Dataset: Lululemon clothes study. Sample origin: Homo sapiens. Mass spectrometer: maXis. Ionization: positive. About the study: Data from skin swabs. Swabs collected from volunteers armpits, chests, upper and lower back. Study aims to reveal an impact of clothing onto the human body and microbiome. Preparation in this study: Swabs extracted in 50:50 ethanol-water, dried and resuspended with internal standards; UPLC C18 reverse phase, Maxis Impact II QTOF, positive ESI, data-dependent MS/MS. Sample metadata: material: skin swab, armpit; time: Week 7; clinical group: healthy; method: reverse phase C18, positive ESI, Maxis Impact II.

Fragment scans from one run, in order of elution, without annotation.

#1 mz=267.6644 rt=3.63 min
76.041 24
77.038 18
85.031 28
88.023 17
97.106 19
99.080 16
102.967 16
107.085 19
115.038 19
116.019 22
122.025 17
124.013 22
144.011 50
144.101 14
145.996 16
146.111 16
161.134 18
162.023 100
162.113 20
163.114 19
164.013 15
171.122 20
177.146 15
195.175 15
199.131 16
208.999 18
214.143 15
214.168 16
216.097 17
216.151 21
216.188 17
217.158 22
241.146 16
249.144 15
255.155 17
259.146 19

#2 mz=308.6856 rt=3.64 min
83.081 14
85.027 32
97.057 15
99.080 31
107.054 21
116.017 33
119.986 15
135.116 15
144.013 28
144.102 14
156.093 15
161.073 17
161.130 28
161.994 16
162.023 100
163.027 31
163.112 22
164.024 15
177.093 14
177.127 24
179.050 21
180.055 17
210.091 15
220.165 35
227.149 21
238.116 19
257.176 18
258.179 19
293.088 15
300.182 46
300.688 22
301.186 18
301.699 17
307.165 17
308.685 51

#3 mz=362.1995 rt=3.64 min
94.032 29
95.084 39
99.081 23
110.073 22
116.015 20
122.010 17
122.028 49
123.082 34
124.022 23
124.080 20
125.096 25
141.092 42
142.090 20
146.029 20
167.073 19
187.116 17
201.103 27
222.128 20
223.167 89
241.180 74
242.159 17
242.187 22
252.092 19
263.131 19
283.075 24
312.173 20
313.067 17
316.193 25
326.132 19
335.076 20
338.229 24
345.213 25
352.163 17
353.113 29
360.202 21
362.201 100

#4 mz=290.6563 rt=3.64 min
85.027 40
86.989 42
87.024 39
91.053 44
93.070 48
95.086 38
105.002 44
118.063 39
121.041 66
135.077 38
139.051 100
140.113 38
145.109 40
158.995 47
167.088 40
171.117 42
179.107 39
182.086 52
184.105 42
188.095 38
189.022 38
199.125 38
200.144 40
202.098 39
213.171 40
220.124 42
221.143 79
229.125 46
238.141 55
246.194 97
251.139 51
257.075 41
259.141 65
268.156 41
271.204 47
282.131 42

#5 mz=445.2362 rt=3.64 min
149.097 17
159.075 20
170.113 15
174.119 14
176.100 17
177.124 18
179.050 21
180.980 16
187.113 14
210.097 15
230.112 18
231.192 17
238.092 14
239.162 15
243.105 16
247.173 16
250.791 16
253.209 16
254.116 16
254.205 15
265.216 16
267.198 19
274.111 15
291.204 18
296.098 16
331.131 100
332.130 32
365.197 16
386.154 18
402.246 15
428.033 17
428.260 17
429.229 38
443.215 20
443.386 18
445.234 98

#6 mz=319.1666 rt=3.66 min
83.085 22
91.055 21
97.104 25
121.040 22
121.088 23
129.068 24
130.050 85
135.084 21
139.050 44
144.010 44
145.102 30
147.076 42
162.024 87
169.074 23
170.150 22
177.127 25
179.073 25
183.090 22
185.114 25
188.073 22
189.167 23
218.116 28
222.155 21
248.086 30
251.135 30
259.153 33
282.171 47
286.143 26
297.161 24
299.197 36
300.178 26
302.157 21
313.138 22
317.147 24
317.205 100
319.163 47

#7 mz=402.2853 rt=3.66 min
85.030 5
99.078 2
107.050 3
109.096 2
111.079 2
113.058 2
121.103 5
135.116 3
145.049 6
162.114 3
163.015 3
163.146 6
164.154 3
166.065 2
177.035 2
187.078 3
195.175 3
196.180 3
197.155 2
210.045 3
225.189 5
226.115 2
231.028 2
232.137 3
245.027 3
269.150 2
290.105 2
307.190 3
325.200 2
330.192 3
365.141 3
378.050 3
380.047 2
386.200 5
400.270 3
402.284 100

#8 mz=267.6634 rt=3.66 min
76.024 27
76.039 68
77.043 20
85.027 37
86.991 20
97.098 18
115.113 17
116.019 39
118.014 17
121.101 15
130.094 19
144.009 29
145.012 38
153.122 18
162.021 100
162.116 18
163.025 30
164.018 17
171.120 18
172.130 15
184.088 18
184.123 21
185.081 21
187.083 22
192.054 15
195.171 17
196.180 17
214.155 15
216.151 34
230.142 17
255.143 21
258.170 21
266.141 18

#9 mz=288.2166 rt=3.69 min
94.072 89
95.083 70
95.099 81
98.975 81
107.050 70
107.088 86
127.118 100
161.132 68
171.115 62
172.127 38
181.085 62
190.988 78
197.113 92
201.112 41
203.068 59
227.140 70
229.125 68
231.149 100
236.105 49
238.187 92
241.085 76
243.056 59
250.999 92
251.126 68
253.191 84
257.100 100
259.093 59
267.130 81
269.250 49
271.083 46
271.191 65
272.172 59
283.082 57
283.179 46

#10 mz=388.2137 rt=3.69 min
93.070 8
95.050 7
105.112 8
109.069 8
122.030 9
127.078 13
131.084 8
132.009 25
134.028 8
147.119 8
149.068 8
154.052 8
163.110 8
179.145 7
184.077 17
184.118 8
189.148 8
193.073 10
197.152 7
231.065 11
246.077 10
248.173 7
249.182 10
266.967 9
270.093 9
272.098 18
273.103 8
274.109 100
275.113 20
276.123 16
302.098 8
327.213 8
336.200 8
378.666 9
380.684 8
388.215 87

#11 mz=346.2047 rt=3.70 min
88.043 10
95.085 8
97.100 9
99.084 9
101.072 9
110.071 10
111.100 9
122.096 8
123.079 9
123.121 9
125.000 8
139.058 8
148.072 9
153.128 9
162.022 13
177.032 9
178.168 8
181.072 10
189.178 8
190.163 9
195.174 16
201.126 9
207.180 9
225.185 11
240.062 8
246.139 9
273.001 9
286.938 15
288.137 10
300.211 8
301.202 8
329.181 26
330.178 11
344.089 10
344.224 9
346.204 100

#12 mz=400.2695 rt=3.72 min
85.016 2
85.028 6
93.066 2
96.102 2
99.081 8
99.110 2
107.051 7
107.085 5
115.117 2
123.081 2
123.115 2
128.107 2
135.946 2
144.105 5
145.051 2
147.078 2
151.149 3
161.131 3
162.040 2
162.137 2
179.150 2
194.160 2
197.155 6
199.165 2
221.138 5
224.850 2
228.053 2
239.165 5
241.165 2
253.834 2
257.988 2
266.151 2
324.183 2
348.789 2
395.176 3
400.269 100
